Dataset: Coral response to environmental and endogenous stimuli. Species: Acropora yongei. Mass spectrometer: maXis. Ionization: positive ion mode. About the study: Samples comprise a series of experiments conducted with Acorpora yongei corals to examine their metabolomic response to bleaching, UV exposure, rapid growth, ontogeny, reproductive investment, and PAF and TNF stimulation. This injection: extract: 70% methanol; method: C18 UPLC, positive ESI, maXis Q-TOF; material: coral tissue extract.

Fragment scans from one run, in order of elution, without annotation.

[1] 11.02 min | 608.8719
200.954 -> 100.0
158.964 -> 31.5
362.927 -> 17.1
265.961 -> 15.8
226.955 -> 14.8
129.994 -> 12.1
378.916 -> 11.5
285.144 -> 11.2
472.412 -> 10.8
193.084 -> 10.4
269.989 -> 10.2
277.192 -> 10.0
122.938 -> 9.6
150.128 -> 9.6

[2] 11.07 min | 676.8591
336.928 -> 100.0
226.952 -> 58.5
200.950 -> 29.3
404.913 -> 29.0
472.899 -> 23.8
540.895 -> 21.8
268.945 -> 21.6
542.899 -> 17.1
137.068 -> 16.6
242.928 -> 16.6
520.102 -> 16.4
405.929 -> 16.1
227.952 -> 15.9
274.192 -> 15.1

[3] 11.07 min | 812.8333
226.949 -> 100.0
336.926 -> 47.2
150.127 -> 33.5
472.910 -> 30.9
474.934 -> 25.4
430.906 -> 25.1
158.965 -> 23.1
333.956 -> 22.2
270.965 -> 20.8
404.905 -> 20.8
447.902 -> 20.8
227.952 -> 20.5
560.498 -> 19.9
544.867 -> 18.9

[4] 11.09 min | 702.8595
226.952 -> 100.0
362.929 -> 22.8
430.917 -> 18.5
294.942 -> 16.8
158.965 -> 15.5
699.483 -> 5.3
201.054 -> 5.1
276.935 -> 4.9
592.857 -> 4.9
635.388 -> 4.9
700.633 -> 4.9
445.324 -> 4.7
562.863 -> 4.2
666.471 -> 4.2

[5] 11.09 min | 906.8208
430.918 -> 100.0
226.955 -> 62.5
498.908 -> 51.7
362.928 -> 49.5
566.893 -> 27.1
431.923 -> 24.6
158.969 -> 21.6
634.874 -> 19.8
363.934 -> 15.1
770.868 -> 14.1
227.947 -> 13.2
137.059 -> 12.4
496.886 -> 11.8
681.828 -> 11.6

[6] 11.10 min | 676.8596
336.926 -> 100.0
404.914 -> 82.5
226.956 -> 66.7
472.909 -> 58.2
200.956 -> 44.3
265.960 -> 27.1
158.967 -> 19.7
456.846 -> 17.8
137.052 -> 17.2
151.859 -> 16.3
245.115 -> 16.0
378.906 -> 15.7
651.891 -> 15.7
167.072 -> 15.1

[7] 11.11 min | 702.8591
226.952 -> 100.0
294.937 -> 15.0
362.926 -> 14.6
158.962 -> 14.4
430.916 -> 10.7
227.953 -> 3.5
437.882 -> 3.3
216.931 -> 3.2
90.974 -> 3.0
302.894 -> 2.9
494.552 -> 2.9
222.177 -> 2.7
193.088 -> 2.6
200.948 -> 2.5

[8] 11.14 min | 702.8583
226.953 -> 100.0
362.924 -> 17.0
294.937 -> 14.7
227.958 -> 14.2
158.964 -> 8.9
228.962 -> 6.7
431.915 -> 6.2
430.914 -> 5.9
498.898 -> 4.9
670.951 -> 4.7
363.923 -> 4.5
425.023 -> 4.3
364.931 -> 4.1
295.938 -> 4.0

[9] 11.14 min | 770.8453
226.952 -> 100.0
362.927 -> 74.5
430.914 -> 48.5
294.942 -> 17.5
498.902 -> 10.1
431.909 -> 8.4
363.931 -> 8.0
226.990 -> 7.1
227.956 -> 6.8
566.877 -> 6.4
381.314 -> 6.3
296.991 -> 6.1
299.079 -> 6.1
705.485 -> 6.0

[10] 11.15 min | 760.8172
226.952 -> 100.0
362.925 -> 41.3
227.954 -> 33.7
420.882 -> 32.5
265.960 -> 31.6
540.875 -> 28.8
434.910 -> 23.8
429.115 -> 21.3
200.947 -> 20.3
404.904 -> 20.3
474.989 -> 19.7
234.875 -> 19.4
430.914 -> 18.8
493.120 -> 18.8

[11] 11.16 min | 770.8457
226.952 -> 100.0
362.925 -> 36.6
294.943 -> 28.0
430.916 -> 23.0
227.950 -> 8.7
158.963 -> 7.8
498.904 -> 7.5
200.951 -> 7.3
431.916 -> 7.0
301.148 -> 6.5
292.127 -> 6.0
166.060 -> 5.7
184.070 -> 5.5
540.903 -> 5.5

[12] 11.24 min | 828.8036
226.956 -> 100.0
420.891 -> 72.8
430.912 -> 39.0
489.888 -> 34.5
488.881 -> 27.9
227.953 -> 24.8
422.884 -> 24.1
362.930 -> 23.1
540.911 -> 21.7
404.925 -> 20.3
378.915 -> 19.7
570.857 -> 19.7
158.961 -> 19.0
173.075 -> 18.6

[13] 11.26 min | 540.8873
200.953 -> 100.0
226.953 -> 26.5
129.990 -> 21.3
258.156 -> 18.2
268.950 -> 16.0
338.926 -> 15.0
406.919 -> 15.0
219.107 -> 14.0
316.212 -> 14.0
162.936 -> 13.7
197.976 -> 13.7
230.934 -> 13.0
496.395 -> 13.0
198.952 -> 12.2

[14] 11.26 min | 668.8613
226.954 -> 100.0
362.932 -> 61.9
158.966 -> 36.9
243.942 -> 34.4
430.917 -> 33.6
227.957 -> 33.2
432.103 -> 27.5
404.930 -> 25.8
498.904 -> 25.0
336.921 -> 24.6
355.010 -> 24.6
294.952 -> 23.4
366.082 -> 22.5
396.905 -> 22.5

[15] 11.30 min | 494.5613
494.565 -> 100.0
242.290 -> 4.5
158.916 -> 4.4
123.038 -> 4.0
381.784 -> 4.0
137.059 -> 3.8
221.040 -> 3.4
158.965 -> 3.4
226.949 -> 3.4
305.206 -> 3.4
294.991 -> 3.2
357.145 -> 3.1
380.203 -> 3.1
270.326 -> 3.0

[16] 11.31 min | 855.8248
226.951 -> 100.0
362.926 -> 33.1
265.965 -> 30.0
446.900 -> 24.2
582.875 -> 23.4
514.889 -> 21.2
498.895 -> 20.1
286.127 -> 18.5
294.940 -> 17.9
430.912 -> 17.9
515.892 -> 17.9
90.977 -> 17.4
228.958 -> 17.4
191.086 -> 16.2

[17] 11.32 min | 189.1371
134.096 -> 100.0
149.120 -> 45.5
160.111 -> 30.8
174.132 -> 16.1
118.964 -> 15.2
159.097 -> 14.9
189.134 -> 13.5
176.098 -> 13.2
136.096 -> 13.0
150.121 -> 12.7
135.104 -> 12.0
171.103 -> 11.7
132.077 -> 10.8
156.071 -> 10.3

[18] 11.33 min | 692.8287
226.950 -> 100.0
200.951 -> 44.0
158.965 -> 41.9
352.902 -> 22.7
420.882 -> 22.4
195.098 -> 20.1
265.178 -> 19.3
218.922 -> 17.5
333.945 -> 17.5
401.949 -> 15.8
404.919 -> 15.8
296.010 -> 15.5
447.879 -> 15.5
228.956 -> 15.2

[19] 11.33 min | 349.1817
349.181 -> 100.0
179.148 -> 19.4
333.196 -> 15.6
221.117 -> 15.3
347.169 -> 11.8
293.144 -> 7.2

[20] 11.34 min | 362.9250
158.964 -> 100.0
230.069 -> 23.6
179.144 -> 19.3
150.124 -> 18.0
135.076 -> 16.7
159.965 -> 16.7
240.061 -> 16.4
241.064 -> 15.1
123.084 -> 14.8
226.949 -> 14.8
231.062 -> 14.8
232.060 -> 14.8
161.019 -> 14.1
90.975 -> 11.8

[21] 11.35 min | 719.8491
226.949 -> 100.0
200.954 -> 42.8
362.930 -> 36.4
379.920 -> 26.7
430.914 -> 25.5
243.938 -> 23.8
242.925 -> 19.7
515.757 -> 19.1
244.928 -> 18.8
448.956 -> 18.2
650.922 -> 18.2
717.350 -> 17.9
293.105 -> 17.6
658.546 -> 17.6

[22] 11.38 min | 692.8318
226.949 -> 100.0
200.950 -> 26.1
336.921 -> 18.4
216.925 -> 15.8
430.912 -> 15.0
294.940 -> 14.1
409.255 -> 13.7
515.896 -> 13.5
353.911 -> 13.3
422.919 -> 13.3
419.231 -> 13.1
330.147 -> 12.9
266.102 -> 11.3
362.921 -> 11.3

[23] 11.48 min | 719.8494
226.952 -> 100.0
243.948 -> 29.7
404.914 -> 25.2
379.115 -> 24.0
586.839 -> 17.6
158.970 -> 17.3
362.926 -> 17.1
378.915 -> 16.6
431.945 -> 16.1
244.942 -> 14.4
465.234 -> 14.4
648.550 -> 14.4
341.050 -> 13.9
379.921 -> 13.9

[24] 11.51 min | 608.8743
200.949 -> 100.0
336.926 -> 43.4
404.910 -> 29.7
226.945 -> 21.0
265.954 -> 19.9
409.156 -> 13.5
595.833 -> 13.5
337.931 -> 13.2
230.928 -> 13.0
158.962 -> 12.8
366.899 -> 12.8
515.871 -> 12.8
430.904 -> 12.6
268.949 -> 12.3

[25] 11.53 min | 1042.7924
634.869 -> 100.0
430.908 -> 81.2
226.951 -> 71.1
566.888 -> 57.1
702.860 -> 48.9
498.894 -> 48.6
362.927 -> 38.4
158.960 -> 24.4
556.137 -> 21.3
235.126 -> 20.9
636.876 -> 20.9
517.005 -> 19.7
455.326 -> 19.0
294.932 -> 17.5

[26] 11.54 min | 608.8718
200.951 -> 100.0
226.942 -> 29.8
135.000 -> 20.9
336.926 -> 19.0
269.111 -> 14.3
158.967 -> 13.8
323.080 -> 13.3
261.906 -> 12.6
321.151 -> 11.7
606.892 -> 11.2
268.938 -> 10.9
544.470 -> 10.9
129.987 -> 10.7
159.964 -> 10.7

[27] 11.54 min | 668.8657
226.950 -> 100.0
430.911 -> 46.9
158.963 -> 37.7
490.876 -> 28.6
465.203 -> 27.9
227.950 -> 26.9
665.443 -> 22.8
325.061 -> 22.4
265.950 -> 21.8
397.175 -> 21.4
371.172 -> 21.1
337.924 -> 20.1
287.127 -> 19.7
660.833 -> 19.7

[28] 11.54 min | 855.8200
226.950 -> 100.0
447.902 -> 31.7
270.972 -> 30.3
446.893 -> 20.3
134.998 -> 19.3
294.931 -> 16.1
472.891 -> 16.1
635.880 -> 16.1
242.916 -> 15.8
379.915 -> 15.8
336.918 -> 15.3
519.039 -> 15.0
495.565 -> 14.5
532.114 -> 14.5

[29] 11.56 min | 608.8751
200.951 -> 100.0
226.947 -> 30.0
336.924 -> 14.9
265.960 -> 12.7
135.002 -> 9.8
337.202 -> 9.6
362.944 -> 9.3
300.894 -> 9.1
263.889 -> 8.7
137.009 -> 8.4
197.973 -> 8.2
266.995 -> 8.2
334.982 -> 8.1
268.946 -> 7.9

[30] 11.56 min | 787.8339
226.951 -> 100.0
446.897 -> 41.1
378.907 -> 38.7
310.925 -> 27.6
430.908 -> 22.6
447.903 -> 22.2
731.489 -> 21.2
237.145 -> 20.9
381.331 -> 20.5
502.870 -> 20.5
567.907 -> 20.2
695.772 -> 20.2
362.927 -> 19.9
514.901 -> 19.9

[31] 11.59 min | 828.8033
420.883 -> 100.0
226.951 -> 93.7
430.915 -> 46.6
422.886 -> 40.3
362.929 -> 31.8
748.837 -> 31.8
488.876 -> 30.1
489.887 -> 28.4
200.957 -> 27.1
354.900 -> 26.7
469.915 -> 26.7
625.905 -> 26.3
265.961 -> 25.4
470.955 -> 25.4

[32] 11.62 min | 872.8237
226.953 -> 100.0
498.898 -> 36.6
158.962 -> 30.7
702.886 -> 24.5
362.922 -> 22.9
634.882 -> 22.9
464.857 -> 22.2
390.955 -> 21.2
513.390 -> 21.2
242.189 -> 19.6
770.853 -> 19.3
525.204 -> 18.6
404.929 -> 18.3
265.955 -> 18.0

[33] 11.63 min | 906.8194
430.910 -> 100.0
362.922 -> 77.3
226.951 -> 70.1
498.898 -> 57.4
566.889 -> 39.5
158.964 -> 29.5
770.845 -> 19.5
294.934 -> 18.2
634.874 -> 14.3
500.884 -> 13.9
900.779 -> 13.9
499.920 -> 12.9
430.964 -> 12.5
702.855 -> 12.5

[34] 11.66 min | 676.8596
226.950 -> 100.0
336.926 -> 63.2
200.950 -> 37.6
404.910 -> 32.6
294.938 -> 31.2
265.964 -> 29.8
472.900 -> 27.2
362.926 -> 25.9
406.943 -> 21.9
146.970 -> 18.0
337.927 -> 18.0
270.981 -> 17.7
305.177 -> 16.9
338.969 -> 16.9

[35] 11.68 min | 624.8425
226.950 -> 100.0
216.922 -> 66.7
548.159 -> 20.0
158.963 -> 19.1
200.949 -> 19.1
354.909 -> 18.8
227.958 -> 16.8
136.005 -> 16.2
264.933 -> 16.2
435.930 -> 15.9
409.186 -> 15.6
267.106 -> 15.3
474.965 -> 15.3
139.145 -> 15.0

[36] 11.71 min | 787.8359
226.952 -> 100.0
362.930 -> 49.7
430.918 -> 38.8
378.906 -> 34.2
540.879 -> 32.2
472.900 -> 23.0
404.919 -> 21.1
448.937 -> 21.1
294.942 -> 20.1
310.936 -> 20.1
648.557 -> 19.1
349.208 -> 18.8
278.230 -> 18.4
312.044 -> 17.8

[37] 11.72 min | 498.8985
158.964 -> 100.0
226.952 -> 50.0
159.966 -> 14.7
90.977 -> 8.2
162.940 -> 6.7
298.910 -> 6.6
272.931 -> 5.7
366.895 -> 5.4
496.579 -> 5.0
249.112 -> 4.9
230.932 -> 4.6
295.022 -> 4.6
455.315 -> 4.4
396.078 -> 4.3

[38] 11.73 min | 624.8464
226.952 -> 100.0
216.929 -> 48.3
158.963 -> 33.5
366.899 -> 29.9
200.954 -> 28.2
227.956 -> 28.2
228.962 -> 23.2
323.149 -> 20.5
422.904 -> 20.5
284.896 -> 19.1
430.902 -> 18.8
271.120 -> 18.5
298.922 -> 18.5
307.233 -> 18.5

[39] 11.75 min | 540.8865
200.953 -> 100.0
265.973 -> 19.5
236.136 -> 14.1
158.965 -> 13.9
139.152 -> 12.1
421.015 -> 12.1
135.005 -> 11.8
150.122 -> 11.8
426.353 -> 11.8
237.067 -> 11.6
132.989 -> 11.4
226.958 -> 11.4
336.926 -> 10.9
192.118 -> 10.7

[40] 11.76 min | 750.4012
709.378 -> 100.0
710.380 -> 61.8
711.388 -> 53.7
226.952 -> 33.9
712.367 -> 17.1
270.971 -> 14.7
175.043 -> 11.0
393.302 -> 10.7
284.993 -> 10.5
495.248 -> 10.5
518.981 -> 10.5
528.980 -> 10.5
309.164 -> 10.3
355.015 -> 10.3

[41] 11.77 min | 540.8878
200.949 -> 100.0
135.001 -> 27.9
538.393 -> 26.9
226.952 -> 24.5
268.964 -> 21.1
539.342 -> 19.6
284.932 -> 14.5
503.800 -> 14.5
118.977 -> 13.6
202.947 -> 13.3
481.237 -> 12.6
538.349 -> 12.6
270.978 -> 12.3
175.067 -> 11.9

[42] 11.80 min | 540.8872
200.951 -> 100.0
226.952 -> 23.6
200.985 -> 20.9
107.962 -> 18.4
135.009 -> 17.9
471.226 -> 16.8
158.963 -> 16.2
265.956 -> 16.2
132.989 -> 15.9
140.968 -> 15.9
537.814 -> 15.9
518.323 -> 15.4
219.094 -> 15.1
538.372 -> 14.6

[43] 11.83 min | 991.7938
226.947 -> 100.0
430.911 -> 32.0
566.909 -> 25.1
583.870 -> 22.2
310.926 -> 20.7
362.929 -> 20.4
747.098 -> 19.8
838.875 -> 18.9
568.966 -> 18.0
528.855 -> 17.7
337.923 -> 17.5
610.904 -> 17.2
379.911 -> 16.3
719.860 -> 15.4

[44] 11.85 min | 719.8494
226.951 -> 100.0
362.920 -> 30.1
158.966 -> 22.6
265.965 -> 18.9
230.929 -> 17.0
430.905 -> 16.7
311.932 -> 15.8
488.897 -> 15.1
107.962 -> 14.8
314.999 -> 14.1
364.926 -> 13.8
243.952 -> 13.6
649.491 -> 13.4
540.870 -> 13.1

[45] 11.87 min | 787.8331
226.949 -> 100.0
446.893 -> 27.6
310.919 -> 23.0
158.964 -> 21.8
311.926 -> 21.4
362.923 -> 18.8
200.949 -> 17.2
242.923 -> 16.5
784.647 -> 15.8
379.913 -> 15.5
582.865 -> 14.8
150.125 -> 14.4
584.336 -> 14.4
463.191 -> 14.1

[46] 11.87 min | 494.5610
494.559 -> 100.0
307.805 -> 15.5
419.277 -> 15.2
138.143 -> 14.8
158.967 -> 14.3
166.052 -> 13.4
285.115 -> 12.7
336.806 -> 12.7
226.951 -> 12.5
397.930 -> 12.0
357.145 -> 11.6
242.284 -> 11.4
156.137 -> 11.1
156.916 -> 10.9

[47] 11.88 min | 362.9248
158.965 -> 100.0
226.949 -> 81.4
353.068 -> 51.2
295.080 -> 44.2
232.054 -> 38.0
179.146 -> 34.1
361.260 -> 34.1
90.977 -> 33.3
276.246 -> 33.3
240.049 -> 31.8
123.076 -> 30.2
242.058 -> 28.7
303.120 -> 28.7
243.053 -> 27.1

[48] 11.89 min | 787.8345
226.950 -> 100.0
265.967 -> 36.3
158.959 -> 35.3
447.902 -> 29.3
362.925 -> 27.3
377.975 -> 22.3
420.868 -> 22.3
667.828 -> 21.7
239.957 -> 20.3
449.907 -> 20.0
223.955 -> 19.7
235.095 -> 19.7
608.893 -> 19.0
430.908 -> 18.7

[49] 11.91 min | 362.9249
158.963 -> 100.0
240.063 -> 22.6
90.975 -> 21.2
230.060 -> 21.2
232.058 -> 20.8
243.057 -> 19.9
159.967 -> 19.5
240.949 -> 19.5
231.062 -> 19.0
237.033 -> 19.0
148.114 -> 18.6
227.023 -> 18.6
226.955 -> 15.0
230.204 -> 14.2

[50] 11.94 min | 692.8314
226.951 -> 100.0
200.950 -> 57.6
216.921 -> 56.9
158.964 -> 33.3
294.944 -> 28.6
336.931 -> 28.0
265.964 -> 21.4
189.085 -> 21.1
354.896 -> 21.1
217.935 -> 19.8
582.409 -> 19.2
284.908 -> 18.9
301.206 -> 17.6
424.858 -> 17.6

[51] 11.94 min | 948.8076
226.950 -> 100.0
608.867 -> 36.7
472.892 -> 28.7
609.890 -> 27.0
362.931 -> 26.7
702.846 -> 24.0
336.927 -> 21.7
540.888 -> 21.7
446.890 -> 19.7
648.880 -> 19.7
566.905 -> 18.3
676.850 -> 17.7
382.293 -> 16.7
505.321 -> 16.7

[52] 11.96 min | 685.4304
685.433 -> 100.0
158.961 -> 8.9
200.955 -> 8.4
683.426 -> 6.8
615.467 -> 6.2
181.023 -> 6.0
269.199 -> 5.9
227.062 -> 5.6
362.925 -> 5.5
264.164 -> 5.4
495.340 -> 5.4
517.245 -> 5.4
398.850 -> 5.3
617.344 -> 5.3

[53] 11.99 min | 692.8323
226.953 -> 100.0
158.964 -> 42.4
216.924 -> 31.7
404.909 -> 25.5
294.938 -> 25.0
502.864 -> 15.8
507.152 -> 14.7
459.903 -> 13.7
226.986 -> 12.9
311.931 -> 11.5
284.904 -> 11.3
421.913 -> 10.9
217.929 -> 10.7
218.918 -> 10.5

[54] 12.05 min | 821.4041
685.439 -> 100.0
226.953 -> 52.8
686.433 -> 39.8
158.965 -> 27.6
687.447 -> 20.6
430.920 -> 19.0
294.929 -> 17.9
709.810 -> 16.5
284.990 -> 15.7
379.924 -> 15.2
421.019 -> 15.2
294.140 -> 14.6
404.906 -> 14.6
348.940 -> 14.1

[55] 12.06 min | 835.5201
430.912 -> 100.0
226.951 -> 83.3
173.078 -> 57.3
362.924 -> 46.2
498.904 -> 22.6
634.872 -> 13.1
163.003 -> 12.8
171.066 -> 11.3
566.883 -> 10.5
570.864 -> 10.1
132.998 -> 9.3
363.921 -> 9.3
158.965 -> 8.9
175.077 -> 8.9

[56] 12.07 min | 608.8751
200.952 -> 100.0
226.950 -> 61.4
336.930 -> 58.4
404.914 -> 50.0
362.928 -> 45.5
265.965 -> 31.5
379.939 -> 25.0
159.966 -> 24.4
270.975 -> 22.7
333.946 -> 20.5
419.236 -> 19.8
375.954 -> 18.2
268.969 -> 16.6
337.390 -> 16.6

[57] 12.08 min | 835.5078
430.912 -> 100.0
226.952 -> 75.2
362.926 -> 53.8
173.077 -> 48.6
498.896 -> 43.4
294.942 -> 30.2
566.884 -> 21.3
379.911 -> 14.6
332.121 -> 12.4
472.916 -> 11.3
388.858 -> 10.8
158.965 -> 10.5
136.119 -> 9.9
174.075 -> 9.9

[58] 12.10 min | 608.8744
200.951 -> 100.0
226.949 -> 33.8
336.932 -> 28.0
158.962 -> 24.8
265.960 -> 24.3
270.988 -> 19.7
197.986 -> 16.0
404.927 -> 13.9
380.968 -> 13.0
135.001 -> 12.5
362.928 -> 12.3
606.883 -> 12.0
302.216 -> 11.3
312.976 -> 11.3

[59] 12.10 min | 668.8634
226.953 -> 100.0
430.914 -> 24.1
243.947 -> 19.4
294.937 -> 18.7
362.928 -> 17.9
216.928 -> 16.9
296.109 -> 16.2
566.888 -> 16.2
175.033 -> 15.9
366.887 -> 15.2
355.901 -> 14.9
158.969 -> 14.4
395.136 -> 14.4
431.935 -> 14.4

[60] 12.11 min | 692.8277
226.952 -> 100.0
200.953 -> 44.1
216.927 -> 35.4
352.898 -> 28.0
421.902 -> 23.2
411.195 -> 21.2
158.964 -> 18.5
540.904 -> 18.2
354.895 -> 17.8
319.189 -> 17.2
422.893 -> 17.2
218.914 -> 16.2
353.094 -> 15.5
90.975 -> 15.1

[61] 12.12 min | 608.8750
336.928 -> 100.0
200.951 -> 99.7
226.948 -> 56.9
404.909 -> 48.7
498.896 -> 31.0
472.895 -> 30.4
265.967 -> 28.0
337.936 -> 21.8
249.106 -> 20.7
362.954 -> 20.7
253.136 -> 18.6
284.916 -> 17.7
405.849 -> 17.7
270.979 -> 16.2

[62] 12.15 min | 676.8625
200.951 -> 100.0
404.915 -> 50.4
336.925 -> 49.6
226.952 -> 26.5
294.941 -> 22.8
530.932 -> 19.6
251.944 -> 17.9
132.001 -> 17.6
270.971 -> 17.0
298.924 -> 17.0
158.965 -> 16.7
240.972 -> 16.7
268.952 -> 16.7
340.990 -> 16.7

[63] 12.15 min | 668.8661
226.949 -> 100.0
430.914 -> 53.1
200.951 -> 36.7
362.927 -> 32.7
430.947 -> 28.4
634.903 -> 27.8
158.965 -> 27.1
395.092 -> 25.6
566.876 -> 21.0
567.886 -> 20.7
336.928 -> 18.5
498.911 -> 18.5
491.945 -> 17.0
243.950 -> 16.7

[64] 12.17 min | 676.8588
336.930 -> 100.0
404.915 -> 53.8
226.955 -> 49.9
430.918 -> 43.9
200.954 -> 29.3
158.964 -> 25.9
540.892 -> 21.1
265.959 -> 19.7
401.944 -> 18.0
541.209 -> 17.5
472.908 -> 16.9
498.903 -> 16.9
379.921 -> 16.6
363.932 -> 16.1

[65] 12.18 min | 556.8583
158.963 -> 100.0
226.949 -> 94.8
216.922 -> 70.1
200.956 -> 47.2
90.976 -> 29.9
218.924 -> 29.9
554.383 -> 27.3
237.114 -> 26.8
217.927 -> 25.5
470.291 -> 23.8
227.956 -> 22.9
268.965 -> 22.9
129.988 -> 22.1
253.102 -> 22.1

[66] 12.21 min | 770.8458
226.953 -> 100.0
362.927 -> 55.0
430.916 -> 37.4
294.943 -> 27.1
158.964 -> 14.0
363.929 -> 6.1
431.928 -> 5.7
108.058 -> 5.4
413.153 -> 5.4
634.876 -> 5.2
437.181 -> 5.0
150.129 -> 4.8
151.034 -> 4.7
270.996 -> 4.7

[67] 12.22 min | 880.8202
226.953 -> 100.0
608.872 -> 52.2
537.915 -> 47.8
158.965 -> 32.3
217.103 -> 27.5
676.879 -> 27.5
605.906 -> 26.5
610.906 -> 25.1
440.976 -> 22.7
296.958 -> 22.3
352.905 -> 20.6
472.909 -> 20.6
135.001 -> 20.3
538.801 -> 19.9

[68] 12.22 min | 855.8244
226.953 -> 100.0
430.919 -> 47.8
362.924 -> 45.8
447.903 -> 35.0
446.897 -> 29.3
158.966 -> 26.8
378.912 -> 26.1
692.849 -> 26.1
851.820 -> 23.3
294.940 -> 22.9
654.056 -> 21.0
140.964 -> 20.7
527.881 -> 19.8
582.887 -> 19.8

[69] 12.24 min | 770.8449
226.953 -> 100.0
362.927 -> 95.8
430.915 -> 33.3
294.941 -> 18.9
498.918 -> 14.3
158.966 -> 12.8
363.934 -> 11.1
499.897 -> 8.5
295.945 -> 7.6
227.954 -> 7.5
343.145 -> 6.6
370.179 -> 6.2
490.867 -> 6.2
311.375 -> 5.9

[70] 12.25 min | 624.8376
226.955 -> 100.0
216.922 -> 46.2
158.964 -> 27.6
200.950 -> 24.3
275.907 -> 20.5
218.918 -> 20.2
336.926 -> 19.7
434.883 -> 18.0
342.898 -> 17.5
404.916 -> 17.5
270.980 -> 17.2
415.941 -> 15.8
307.032 -> 15.6
197.987 -> 15.3

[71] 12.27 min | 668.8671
226.954 -> 100.0
362.926 -> 43.6
430.916 -> 39.5
498.899 -> 24.0
638.896 -> 17.2
326.900 -> 16.3
190.872 -> 15.7
666.472 -> 15.7
243.960 -> 15.4
336.930 -> 15.4
225.110 -> 15.1
567.871 -> 15.1
199.067 -> 14.2
462.860 -> 14.2

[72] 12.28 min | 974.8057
226.951 -> 100.0
702.863 -> 79.1
770.858 -> 51.3
498.912 -> 40.5
634.883 -> 39.6
566.899 -> 36.1
430.916 -> 33.5
838.840 -> 30.4
362.927 -> 25.6
839.878 -> 24.4
941.342 -> 20.6
158.971 -> 19.3
363.182 -> 18.4
470.906 -> 18.0

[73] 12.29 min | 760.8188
226.951 -> 100.0
362.923 -> 35.1
352.898 -> 21.9
420.891 -> 18.7
404.913 -> 17.9
216.923 -> 17.0
294.932 -> 15.3
218.918 -> 14.9
488.894 -> 14.7
430.916 -> 13.8
269.975 -> 13.4
90.976 -> 13.0
200.950 -> 12.8
158.965 -> 12.3

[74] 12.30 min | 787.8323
226.951 -> 100.0
447.903 -> 32.7
243.949 -> 25.3
472.895 -> 23.7
378.901 -> 23.4
336.928 -> 22.3
311.923 -> 22.1
540.885 -> 19.4
430.899 -> 17.0
158.967 -> 16.8
294.939 -> 16.5
726.642 -> 16.2
676.897 -> 15.4
561.963 -> 15.2

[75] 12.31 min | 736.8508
226.951 -> 100.0
158.967 -> 23.0
362.929 -> 22.4
634.897 -> 20.5
430.916 -> 17.4
566.890 -> 17.4
294.939 -> 16.4
498.912 -> 14.7
598.864 -> 14.3
381.309 -> 13.7
176.946 -> 12.4
431.918 -> 12.2
383.255 -> 10.6
401.938 -> 10.4

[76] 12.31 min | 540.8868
200.952 -> 100.0
135.005 -> 29.7
226.955 -> 29.1
267.995 -> 21.3
299.302 -> 18.2
358.070 -> 17.7
403.322 -> 17.4
471.339 -> 15.4
158.970 -> 14.8
268.948 -> 14.8
281.008 -> 14.6
191.109 -> 14.0
252.888 -> 14.0
90.974 -> 13.4

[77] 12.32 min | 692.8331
226.953 -> 100.0
216.926 -> 48.5
362.932 -> 48.2
200.956 -> 43.9
265.964 -> 23.0
420.902 -> 22.4
352.898 -> 21.5
158.968 -> 20.9
472.913 -> 19.9
371.172 -> 19.3
294.952 -> 18.1
498.908 -> 18.1
632.460 -> 17.5
541.911 -> 16.6

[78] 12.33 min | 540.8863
200.956 -> 100.0
201.956 -> 32.6
226.952 -> 30.4
374.947 -> 21.5
132.990 -> 19.3
240.915 -> 19.3
144.005 -> 18.4
90.980 -> 16.8
218.116 -> 16.8
158.963 -> 16.5
181.084 -> 15.8
244.982 -> 15.8
129.987 -> 15.5
175.955 -> 15.5

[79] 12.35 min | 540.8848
200.953 -> 100.0
226.950 -> 23.9
158.965 -> 21.9
173.082 -> 13.1
265.960 -> 12.7
350.209 -> 11.6
310.306 -> 11.2
263.128 -> 11.0
129.989 -> 10.5
338.023 -> 10.1
158.986 -> 9.9
204.001 -> 9.5
243.934 -> 9.5
226.994 -> 9.2

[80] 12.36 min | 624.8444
226.950 -> 100.0
216.923 -> 57.1
158.967 -> 50.3
200.953 -> 39.5
340.358 -> 24.4
526.882 -> 19.0
477.891 -> 17.9
405.917 -> 16.8
232.056 -> 14.5
218.921 -> 14.2
406.908 -> 14.2
417.999 -> 14.2
294.936 -> 13.6
472.901 -> 13.6

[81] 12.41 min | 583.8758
226.953 -> 100.0
158.958 -> 32.3
242.924 -> 26.5
518.682 -> 20.1
108.947 -> 19.4
239.091 -> 19.4
227.267 -> 18.7
311.296 -> 18.4
90.974 -> 18.0
243.938 -> 17.7
540.902 -> 17.7
336.928 -> 17.3
235.131 -> 17.0
164.077 -> 16.7

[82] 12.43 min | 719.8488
226.953 -> 100.0
242.929 -> 73.0
158.966 -> 40.3
362.930 -> 26.6
294.936 -> 23.5
404.930 -> 22.6
537.365 -> 22.6
236.074 -> 22.3
243.944 -> 21.7
202.961 -> 20.7
378.923 -> 20.4
601.974 -> 20.1
107.961 -> 19.8
336.994 -> 19.5

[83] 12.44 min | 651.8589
226.952 -> 100.0
158.965 -> 31.7
336.934 -> 27.0
114.020 -> 23.5
243.950 -> 21.3
362.814 -> 19.7
263.126 -> 19.4
200.953 -> 18.7
251.165 -> 18.7
239.967 -> 17.8
227.954 -> 17.5
556.804 -> 17.1
463.905 -> 16.5
106.950 -> 16.2

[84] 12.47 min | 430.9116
158.964 -> 100.0
226.953 -> 31.4
90.977 -> 13.3
311.296 -> 11.9
319.222 -> 8.1
376.217 -> 8.0
226.988 -> 7.9
210.990 -> 7.3
362.149 -> 5.9
199.091 -> 5.2
428.340 -> 5.1
172.112 -> 5.0
214.066 -> 4.9
429.323 -> 4.9

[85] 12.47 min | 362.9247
158.965 -> 100.0
226.950 -> 58.4
90.974 -> 43.1
179.170 -> 32.2
90.989 -> 27.7
111.081 -> 25.5
179.142 -> 23.6
240.049 -> 19.9
241.071 -> 19.1
303.158 -> 19.1
361.222 -> 19.1
161.194 -> 18.0
230.056 -> 16.5
226.982 -> 15.0

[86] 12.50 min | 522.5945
522.595 -> 100.0
200.953 -> 12.5
385.173 -> 8.7
241.200 -> 8.4
135.001 -> 7.8
209.083 -> 7.8
298.927 -> 7.4
307.016 -> 7.4
457.312 -> 6.6
519.811 -> 6.6
275.901 -> 6.5
371.173 -> 6.2
389.173 -> 6.2
319.139 -> 6.0

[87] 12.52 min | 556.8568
226.951 -> 100.0
216.924 -> 75.6
200.949 -> 27.9
218.919 -> 26.2
158.959 -> 22.7
216.972 -> 20.9
151.140 -> 19.5
230.933 -> 19.5
554.359 -> 17.4
553.865 -> 16.6
148.929 -> 16.3
163.003 -> 15.7
300.150 -> 15.7
287.009 -> 15.4

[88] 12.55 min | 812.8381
226.953 -> 100.0
150.128 -> 53.5
537.912 -> 42.8
608.882 -> 38.5
498.910 -> 33.9
430.919 -> 31.6
404.912 -> 28.6
540.888 -> 25.6
472.905 -> 24.6
265.964 -> 22.6
275.836 -> 22.6
676.859 -> 21.3
294.942 -> 20.3
513.952 -> 19.9

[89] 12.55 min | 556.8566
226.952 -> 100.0
216.924 -> 76.9
218.925 -> 26.2
362.921 -> 25.9
516.527 -> 24.7
200.955 -> 20.7
320.229 -> 19.8
217.078 -> 19.4
336.912 -> 19.1
373.185 -> 19.1
554.382 -> 19.1
363.981 -> 16.7
287.860 -> 16.4
123.045 -> 16.1

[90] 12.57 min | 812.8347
150.127 -> 100.0
226.951 -> 69.1
472.912 -> 59.3
336.923 -> 39.7
430.921 -> 39.4
608.875 -> 34.1
151.138 -> 28.7
540.895 -> 24.0
498.893 -> 23.0
321.188 -> 19.2
587.556 -> 18.9
243.944 -> 18.6
676.880 -> 18.3
473.903 -> 17.7

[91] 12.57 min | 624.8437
226.951 -> 100.0
216.922 -> 60.7
158.966 -> 28.9
200.952 -> 26.3
362.929 -> 25.8
472.890 -> 24.7
218.917 -> 21.9
403.192 -> 21.1
265.970 -> 20.1
176.979 -> 18.8
239.966 -> 17.7
135.005 -> 15.4
294.930 -> 15.4
201.951 -> 14.1
